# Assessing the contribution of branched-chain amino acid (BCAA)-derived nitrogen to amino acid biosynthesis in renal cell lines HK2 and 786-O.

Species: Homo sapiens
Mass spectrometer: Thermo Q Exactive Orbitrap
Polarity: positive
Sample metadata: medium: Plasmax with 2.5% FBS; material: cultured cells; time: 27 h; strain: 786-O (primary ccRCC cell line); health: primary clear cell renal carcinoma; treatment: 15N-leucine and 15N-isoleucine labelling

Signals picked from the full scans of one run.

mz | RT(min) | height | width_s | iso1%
191.081 | 5.06 | 8.9e4 | 17 | -
214.119 | 5.06 | 8.4e4 | 47 | -
445.163 | 5.09 | 2.2e5 | 19 | -
100.112 | 5.11 | 9.5e5 | 9 | -
118.065 | 5.11 | 4.3e5 | 21 | -
236.072 | 5.11 | 2.1e5 | 54 | -
170.059 | 5.11 | 2.1e5 | 21 | -
246.123 | 5.11 | 2.0e5 | 18 | -
322.153 | 5.11 | 1.1e5 | 51 | -
143.072 | 5.11 | 1.0e5 | 18 | -
460.147 | 5.11 | 1.0e5 | 22 | -
235.079 | 5.13 | 3.5e5 | 76 | -
256.165 | 5.13 | 2.1e5 | 91 | -
190.049 | 5.13 | 1.6e5 | 90 | -
212.107 | 5.15 | 1.1e5 | 28 | -
188.096 | 5.15 | 8.8e4 | 19 | -
134.081 | 5.15 | 7.6e4 | 59 | -
275.102 | 5.17 | 1.7e5 | 29 | -
188.063 | 5.17 | 1.3e5 | 5 | -
432.067 | 5.17 | 8.0e4 | 53 | -
277.198 | 5.19 | 1.4e5 | 81 | -
175.086 | 5.21 | 1.3e5 | 8 | -
333.188 | 5.26 | 1.0e5 | 74 | -
145.097 | 5.26 | 9.8e4 | 60 | -
348.988 | 5.26 | 9.4e4 | 28 | -
100.112 | 5.28 | 9.4e5 | 15 | -
139.050 | 5.28 | 1.3e5 | 22 | -
266.074 | 5.28 | 1.2e5 | 21 | -
205.117 | 5.28 | 9.1e4 | 26 | -
112.050 | 5.30 | 1.5e5 | 31 | -
129.102 | 5.34 | 1.7e5 | 27 | -
155.106 | 5.34 | 9.5e4 | 64 | -
143.106 | 5.34 | 7.8e4 | 28 | -
98.984 | 5.36 | 5.9e5 | 22 | -
309.202 | 5.36 | 2.8e5 | 62 | -
217.067 | 5.36 | 2.2e5 | 30 | -
129.077 | 5.36 | 9.6e4 | 71 | -
127.050 | 5.38 | 1.3e5 | 49 | -
202.921 | 5.38 | 8.1e4 | 30 | -
274.909 | 5.41 | 1.2e5 | 30 | -
254.993 | 5.41 | 9.5e4 | 59 | -
128.143 | 5.45 | 4.7e5 | 5 | -
142.163 | 5.45 | 1.0e5 | 17 | -
245.149 | 5.45 | 8.9e4 | 69 | -
430.070 | 5.45 | 8.8e4 | 69 | -
88.075 | 5.47 | 5.7e5 | 28 | -
148.096 | 5.47 | 3.9e5 | 29 | -
156.101 | 5.47 | 7.8e4 | 23 | -
280.164 | 5.49 | 2.2e5 | 98 | -
88.050 | 5.49 | 9.5e4 | 55 | -
344.226 | 5.49 | 7.8e4 | 95 | -
350.985 | 5.49 | 7.6e4 | 30 | -
188.127 | 5.51 | 8.8e4 | 40 | -
125.130 | 5.54 | 3.3e5 | 6 | -
134.117 | 5.54 | 1.7e5 | 33 | -
316.187 | 5.54 | 9.5e4 | 35 | -
158.117 | 5.58 | 8.4e4 | 54 | -
188.175 | 5.60 | 8.4e4 | 31 | -
117.102 | 5.60 | 7.7e4 | 14 | -
173.091 | 5.62 | 2.6e5 | 54 | -
254.172 | 5.62 | 8.3e4 | 12 | -
268.153 | 5.62 | 7.8e4 | 29 | -
222.096 | 5.64 | 9.0e4 | 8 | -
117.090 | 5.64 | 8.6e4 | 34 | -
277.094 | 5.64 | 8.2e4 | 29 | -
88.075 | 5.66 | 6.0e5 | 20 | -
98.984 | 5.66 | 4.9e5 | 5 | -
212.103 | 5.66 | 2.4e5 | 34 | -
251.174 | 5.66 | 1.7e5 | 63 | -
202.042 | 5.66 | 1.2e5 | 12 | -
168.068 | 5.66 | 8.7e4 | 20 | -
100.112 | 5.68 | 1.1e6 | 19 | -
194.117 | 5.68 | 4.2e5 | 96 | -
126.131 | 5.68 | 3.3e5 | 9 | -
203.138 | 5.68 | 3.3e5 | 28 | -
126.121 | 5.68 | 2.4e5 | 16 | -
118.089 | 5.68 | 1.8e5 | 19 | -
210.092 | 5.68 | 1.2e5 | 15 | -
383.216 | 5.68 | 1.1e5 | 77 | -
174.038 | 5.68 | 1.0e5 | 12 | -
122.060 | 5.68 | 9.8e4 | 13 | -
215.163 | 5.68 | 8.9e4 | 23 | -
500.294 | 5.68 | 7.9e4 | 15 | -
394.188 | 5.68 | 7.8e4 | 16 | -
444.085 | 5.71 | 2.3e5 | 20 | -
302.146 | 5.71 | 1.2e5 | 83 | -
126.150 | 5.73 | 3.1e5 | 10 | -
117.067 | 5.73 | 9.0e4 | 8 | -
395.354 | 5.73 | 8.2e4 | 32 | -
288.252 | 5.75 | 1.1e6 | 130 | -
98.984 | 5.75 | 5.5e5 | 9 | -
400.243 | 5.75 | 2.2e5 | 95 | -
257.148 | 5.75 | 1.8e5 | 108 | -
212.127 | 5.75 | 1.6e5 | 21 | -
126.146 | 5.75 | 1.6e5 | 15 | -
257.073 | 5.75 | 1.5e5 | 17 | -
96.080 | 5.75 | 1.1e5 | 9 | -
153.090 | 5.75 | 9.3e4 | 40 | -
126.131 | 5.77 | 5.3e5 | 14 | -
452.135 | 5.77 | 3.2e5 | 23 | -
446.082 | 5.77 | 2.0e5 | 23 | -
162.049 | 5.77 | 1.8e5 | 15 | -
404.299 | 5.77 | 1.4e5 | 23 | -
337.223 | 5.77 | 1.2e5 | 18 | -
167.110 | 5.77 | 1.1e5 | 13 | -
260.185 | 5.77 | 8.4e4 | 32 | -
252.158 | 5.77 | 8.1e4 | 21 | -
261.120 | 5.79 | 9.7e5 | 150 | 14
366.283 | 5.79 | 7.6e4 | 20 | -
118.091 | 5.81 | 2.3e5 | 11 | -
306.180 | 5.81 | 2.1e5 | 45 | -
260.221 | 5.81 | 2.1e5 | 43 | -
126.174 | 5.81 | 2.0e5 | 15 | -
298.096 | 5.81 | 1.6e5 | 34 | -
228.058 | 5.81 | 1.3e5 | 13 | -
224.127 | 5.81 | 1.2e5 | 18 | -
508.345 | 5.81 | 1.2e5 | 14 | -
318.153 | 5.81 | 1.1e5 | 6 | -
456.129 | 5.81 | 1.0e5 | 20 | -
260.127 | 5.81 | 9.8e4 | 15 | -
105.042 | 5.81 | 9.2e4 | 56 | -
159.112 | 5.83 | 4.5e5 | 22 | -
454.132 | 5.83 | 3.4e5 | 23 | -
212.086 | 5.83 | 2.7e5 | 34 | -
103.124 | 5.83 | 2.1e5 | 21 | -
120.086 | 5.83 | 1.3e5 | 23 | -
356.216 | 5.85 | 7.8e5 | 18 | 22
79.124 | 5.85 | 3.5e5 | 15 | -
127.133 | 5.85 | 3.3e5 | 19 | -
170.099 | 5.85 | 2.8e5 | 21 | -
232.190 | 5.85 | 2.8e5 | 103 | -
193.094 | 5.85 | 2.4e5 | 93 | -
264.158 | 5.85 | 1.6e5 | 41 | -
342.201 | 5.85 | 1.6e5 | 66 | -
144.101 | 5.85 | 1.1e5 | 34 | -
462.145 | 5.85 | 9.4e4 | 9 | -
286.016 | 5.85 | 8.7e4 | 11 | -
118.051 | 5.85 | 8.0e4 | 16 | -
117.073 | 5.87 | 9.5e5 | 5 | -
289.255 | 5.87 | 2.2e5 | 34 | -
118.090 | 5.87 | 2.0e5 | 23 | -
228.122 | 5.87 | 1.9e5 | 24 | -
246.132 | 5.87 | 8.1e4 | 10 | -
126.151 | 5.90 | 2.9e5 | 11 | -
191.110 | 5.90 | 2.5e5 | 122 | -
412.349 | 5.90 | 2.1e5 | 24 | -
126.098 | 5.90 | 1.9e5 | 15 | -
104.107 | 5.90 | 1.7e5 | 5 | -
126.125 | 5.90 | 1.5e5 | 19 | -
126.176 | 5.90 | 1.4e5 | 11 | -
438.303 | 5.90 | 1.0e5 | 13 | -
225.122 | 5.90 | 9.3e4 | 16 | -
658.508 | 5.90 | 8.6e4 | 13 | -
191.127 | 5.90 | 8.3e4 | 15 | -
109.064 | 5.90 | 7.8e4 | 18 | -
126.140 | 5.92 | 4.1e5 | 21 | -
204.113 | 5.92 | 1.1e5 | 9 | -
209.153 | 5.92 | 8.9e4 | 9 | -
86.096 | 5.94 | 2.6e5 | 6 | -
213.093 | 5.94 | 2.2e5 | 37 | -
212.064 | 5.94 | 1.4e5 | 18 | -
292.034 | 5.94 | 1.3e5 | 21 | -
212.123 | 5.94 | 9.5e4 | 13 | -
600.465 | 5.94 | 8.9e4 | 21 | -
216.122 | 5.94 | 8.8e4 | 20 | -
388.253 | 5.94 | 7.9e4 | 9 | -
212.011 | 5.94 | 7.9e4 | 11 | -
175.057 | 5.96 | 1.7e5 | 13 | -
212.108 | 5.96 | 1.3e5 | 29 | -
173.080 | 5.96 | 8.5e4 | 6 | -
98.984 | 5.98 | 5.0e5 | 8 | -
88.075 | 5.98 | 5.0e5 | 5 | -
212.084 | 5.98 | 3.0e5 | 35 | -
405.198 | 5.98 | 1.3e5 | 13 | -
160.096 | 5.98 | 1.1e5 | 42 | -
109.076 | 5.98 | 8.9e4 | 24 | -
116.085 | 6.00 | 4.3e5 | 6 | -
198.861 | 6.00 | 8.8e4 | 5 | -
125.107 | 6.06 | 2.1e5 | 19 | -
237.195 | 6.06 | 1.2e5 | 86 | -
88.075 | 6.08 | 5.2e5 | 38 | -
442.070 | 6.10 | 6.8e5 | 25 | 10
98.984 | 6.10 | 4.6e5 | 11 | -
611.181 | 6.10 | 2.1e5 | 5 | -
116.038 | 6.13 | 7.2e5 | 20 | -
84.063 | 6.13 | 1.8e5 | 39 | -
192.074 | 6.13 | 1.6e5 | 9 | -
445.068 | 6.13 | 1.5e5 | 9 | -
439.380 | 6.13 | 1.3e5 | 10 | -
446.064 | 6.15 | 2.3e5 | 9 | -
428.237 | 6.15 | 1.7e5 | 11 | -
506.346 | 6.15 | 1.6e5 | 33 | -
114.128 | 6.17 | 3.1e5 | 20 | -
217.992 | 6.17 | 1.8e5 | 12 | -
200.007 | 6.17 | 8.4e4 | 10 | -
244.093 | 6.19 | 6.4e5 | 46 | -
158.100 | 6.21 | 3.5e5 | 28 | -
108.080 | 6.21 | 2.6e5 | 43 | -
562.407 | 6.23 | 9.0e4 | 10 | -
232.130 | 6.25 | 4.5e5 | 19 | -
329.153 | 6.25 | 3.7e5 | 11 | -
90.091 | 6.25 | 2.8e5 | 20 | -
388.225 | 6.25 | 2.1e5 | 10 | -
89.059 | 6.25 | 1.1e5 | 34 | -
232.136 | 6.27 | 2.6e5 | 7 | -
253.115 | 6.29 | 7.2e5 | 15 | -
158.094 | 6.29 | 4.7e5 | 28 | -
328.153 | 6.29 | 4.3e5 | 31 | -
214.098 | 6.29 | 3.6e5 | 14 | -
272.024 | 6.29 | 1.3e5 | 10 | -
282.118 | 6.31 | 1.0e5 | 18 | -
207.158 | 6.31 | 9.3e4 | 11 | -
116.061 | 6.33 | 1.0e6 | 19 | -
98.060 | 6.33 | 3.1e5 | 15 | -
81.044 | 6.33 | 2.8e5 | 7 | -
444.067 | 6.35 | 6.7e5 | 29 | -
328.162 | 6.35 | 6.6e5 | 26 | -
154.026 | 6.35 | 2.9e5 | 7 | -
333.055 | 6.35 | 2.8e5 | 21 | -
297.078 | 6.37 | 2.9e5 | 21 | -
139.049 | 6.37 | 2.5e5 | 20 | -
91.988 | 6.37 | 8.1e4 | 38 | -
191.163 | 6.40 | 2.4e5 | 6 | -
562.408 | 6.40 | 1.0e5 | 13 | -
116.034 | 6.42 | 9.7e5 | 8 | -
98.984 | 6.42 | 4.7e5 | 9 | -
277.948 | 6.42 | 1.3e5 | 26 | -
82.945 | 6.42 | 9.8e4 | 24 | -
117.063 | 6.44 | 4.9e5 | 11 | -
391.283 | 6.44 | 4.2e5 | 30 | -
275.951 | 6.44 | 3.1e5 | 19 | -
80.049 | 6.44 | 2.0e5 | 28 | -
127.139 | 6.44 | 1.2e5 | 13 | -
234.133 | 6.44 | 1.2e5 | 35 | -
212.103 | 6.46 | 2.4e5 | 32 | -
217.992 | 6.46 | 2.0e5 | 10 | -
496.419 | 6.46 | 1.9e5 | 13 | -
292.034 | 6.46 | 1.8e5 | 9 | -
88.112 | 6.46 | 1.7e5 | 18 | -
240.170 | 6.46 | 1.0e5 | 18 | -
332.998 | 6.48 | 3.1e5 | 24 | -
116.098 | 6.48 | 1.9e5 | 10 | -
172.096 | 6.50 | 2.3e5 | 22 | -
105.074 | 6.50 | 1.7e5 | 15 | -
237.195 | 6.50 | 7.7e4 | 19 | -
276.195 | 6.52 | 3.0e5 | 24 | -
332.004 | 6.52 | 2.2e5 | 27 | -
400.242 | 6.52 | 2.0e5 | 7 | -
239.148 | 6.52 | 1.6e5 | 22 | -
115.094 | 6.52 | 1.5e5 | 20 | -
164.136 | 6.52 | 1.5e5 | 5 | -
237.169 | 6.52 | 8.2e4 | 7 | -
205.096 | 6.54 | 4.1e5 | 10 | -
537.164 | 6.54 | 3.0e5 | 7 | 57
86.060 | 6.54 | 2.2e5 | 17 | -
174.991 | 6.54 | 2.2e5 | 14 | -
228.122 | 6.54 | 1.6e5 | 9 | -
114.066 | 6.54 | 1.6e5 | 11 | -
262.143 | 6.54 | 1.6e5 | 15 | -
125.107 | 6.54 | 1.6e5 | 22 | -
202.179 | 6.54 | 1.6e5 | 23 | -
383.216 | 6.54 | 1.4e5 | 11 | -
133.098 | 6.54 | 7.7e4 | 11 | -
331.010 | 6.54 | 7.6e4 | 8 | -
80.948 | 6.56 | 2.7e5 | 27 | -
158.081 | 6.56 | 2.2e5 | 13 | -
206.101 | 6.56 | 2.1e5 | 15 | -
314.778 | 6.56 | 1.7e5 | 9 | -
113.107 | 6.56 | 1.6e5 | 18 | -
439.381 | 6.56 | 1.3e5 | 11 | -
284.098 | 6.56 | 1.2e5 | 6 | -
194.117 | 6.58 | 2.8e5 | 16 | -
212.105 | 6.58 | 2.7e5 | 28 | -
188.070 | 6.58 | 2.1e5 | 19 | -
200.007 | 6.58 | 2.1e5 | 27 | -
280.164 | 6.58 | 2.1e5 | 12 | -
256.164 | 6.58 | 1.8e5 | 29 | -
346.030 | 6.58 | 1.7e5 | 19 | -
204.086 | 6.58 | 1.6e5 | 14 | -
212.126 | 6.58 | 1.5e5 | 19 | -
256.820 | 6.58 | 1.3e5 | 10 | -
141.090 | 6.58 | 1.2e5 | 11 | -
392.286 | 6.58 | 1.2e5 | 23 | -
215.093 | 6.60 | 1.4e5 | 38 | -
257.148 | 6.60 | 1.2e5 | 19 | -
247.166 | 6.60 | 1.2e5 | 24 | -
308.090 | 6.60 | 1.2e5 | 9 | -
600.465 | 6.60 | 1.1e5 | 12 | -
101.115 | 6.60 | 1.1e5 | 6 | -
193.133 | 6.63 | 1.7e5 | 19 | -
106.086 | 6.63 | 1.4e5 | 11 | -
101.059 | 6.63 | 1.3e5 | 15 | -
261.089 | 6.63 | 1.1e5 | 15 | -
344.032 | 6.63 | 1.0e5 | 20 | -
190.049 | 6.63 | 1.0e5 | 14 | -
462.145 | 6.63 | 8.0e4 | 10 | -
212.065 | 6.63 | 7.7e4 | 13 | -
116.143 | 6.65 | 2.5e5 | 15 | -
107.070 | 6.65 | 1.4e5 | 18 | -
300.200 | 6.65 | 1.1e5 | 14 | -
109.101 | 6.65 | 9.0e4 | 23 | -
212.084 | 6.67 | 2.8e5 | 20 | -
198.185 | 6.67 | 1.7e5 | 27 | -
185.128 | 6.67 | 1.5e5 | 24 | -
611.182 | 6.67 | 1.4e5 | 13 | -
264.158 | 6.67 | 1.1e5 | 20 | -
229.154 | 6.67 | 9.9e4 | 23 | -
204.122 | 6.67 | 9.0e4 | 8 | -
722.013 | 6.69 | 3.2e5 | 43 | -
612.179 | 6.69 | 9.2e4 | 9 | -
189.123 | 6.69 | 8.4e4 | 15 | -
114.127 | 6.71 | 2.3e5 | 14 | -
341.007 | 6.71 | 1.2e5 | 23 | -
94.065 | 6.71 | 1.2e5 | 29 | -
614.481 | 6.71 | 1.1e5 | 18 | -
128.107 | 6.71 | 9.8e4 | 36 | -
304.299 | 6.71 | 9.7e4 | 9 | -
170.096 | 6.71 | 9.7e4 | 18 | -
212.061 | 6.71 | 9.1e4 | 17 | -
451.007 | 6.71 | 8.6e4 | 14 | -
158.096 | 6.71 | 8.4e4 | 22 | -
151.032 | 6.71 | 7.9e4 | 27 | -
215.125 | 6.73 | 8.2e4 | 14 | -
155.106 | 6.73 | 7.9e4 | 18 | -
191.127 | 6.73 | 7.7e4 | 22 | -
236.112 | 6.75 | 1.0e5 | 26 | -
584.470 | 6.75 | 9.5e4 | 12 | -
215.163 | 6.75 | 8.3e4 | 26 | -
339.046 | 6.78 | 2.0e5 | 18 | -
112.120 | 6.78 | 1.0e5 | 15 | -
132.101 | 6.78 | 9.5e4 | 19 | -
316.775 | 6.78 | 7.8e4 | 17 | -
343.004 | 6.80 | 2.9e5 | 34 | -
150.037 | 6.80 | 8.2e4 | 8 | -
102.091 | 6.82 | 6.0e5 | 14 | -
198.010 | 6.82 | 4.3e5 | 49 | -
102.127 | 6.82 | 3.4e5 | 36 | -
502.049 | 6.82 | 1.4e5 | 14 | -
396.007 | 6.82 | 1.1e5 | 9 | -
211.983 | 6.82 | 8.5e4 | 6 | -
114.055 | 6.82 | 8.3e4 | 14 | -
716.022 | 6.84 | 6.0e5 | 42 | -
79.229 | 6.84 | 3.0e5 | 19 | -
472.553 | 6.84 | 1.6e5 | 14 | -
290.001 | 6.84 | 1.2e5 | 9 | -
78.784 | 6.84 | 9.6e4 | 31 | -
665.016 | 6.84 | 8.3e4 | 14 | -
365.549 | 6.84 | 8.2e4 | 8 | -
720.016 | 6.86 | 5.4e5 | 41 | -
162.170 | 6.86 | 2.9e5 | 10 | -
708.070 | 6.86 | 1.7e5 | 19 | -
502.013 | 6.86 | 1.6e5 | 15 | -
556.439 | 6.86 | 1.3e5 | 41 | -
718.019 | 6.88 | 7.1e5 | 43 | -
452.043 | 6.88 | 2.5e5 | 33 | -
601.066 | 6.88 | 1.4e5 | 20 | -
78.785 | 6.88 | 1.4e5 | 26 | -
666.051 | 6.88 | 1.3e5 | 17 | -
165.113 | 6.88 | 1.2e5 | 5 | -
302.070 | 6.88 | 1.2e5 | 17 | -
553.556 | 6.88 | 1.1e5 | 14 | -
127.086 | 6.88 | 1.0e5 | 15 | -
394.046 | 6.88 | 1.0e5 | 13 | -
722.048 | 6.88 | 9.6e4 | 20 | -
283.049 | 6.90 | 8.0e5 | 29 | -
395.046 | 6.90 | 6.8e5 | 27 | -
603.064 | 6.90 | 6.1e5 | 26 | -
720.052 | 6.90 | 2.5e5 | 28 | -
162.070 | 6.90 | 1.7e5 | 13 | -
232.042 | 6.90 | 1.3e5 | 26 | -
449.046 | 6.90 | 1.2e5 | 6 | -
158.980 | 6.90 | 1.2e5 | 31 | -
716.059 | 6.92 | 9.1e5 | 32 | -
551.059 | 6.92 | 6.4e5 | 21 | -
714.025 | 6.92 | 3.3e5 | 39 | -
79.451 | 6.92 | 3.1e5 | 27 | -
79.227 | 6.92 | 2.9e5 | 11 | -
447.050 | 6.92 | 2.8e5 | 22 | -
289.040 | 6.92 | 2.7e5 | 31 | -
500.052 | 6.92 | 2.7e5 | 19 | -
79.007 | 6.92 | 2.7e5 | 31 | -
608.056 | 6.92 | 2.4e5 | 15 | -
79.449 | 6.92 | 2.3e5 | 29 | -
79.005 | 6.92 | 2.2e5 | 31 | -
507.044 | 6.92 | 1.8e5 | 8 | -
79.673 | 6.92 | 1.6e5 | 27 | -
364.550 | 6.92 | 1.3e5 | 6 | -
554.554 | 6.92 | 1.3e5 | 10 | -
230.045 | 6.92 | 1.2e5 | 19 | -
471.555 | 6.92 | 1.1e5 | 22 | -
660.061 | 6.95 | 9.1e5 | 31 | -
380.335 | 6.95 | 1.7e5 | 37 | -
79.671 | 6.95 | 1.2e5 | 27 | -
337.050 | 6.95 | 1.0e5 | 13 | -
311.547 | 6.95 | 9.7e4 | 15 | -
555.534 | 6.95 | 9.6e4 | 12 | -
177.043 | 6.97 | 8.2e5 | 33 | -
450.046 | 6.97 | 7.7e5 | 27 | -
553.056 | 6.97 | 7.5e5 | 20 | -
662.058 | 6.97 | 6.8e5 | 33 | -
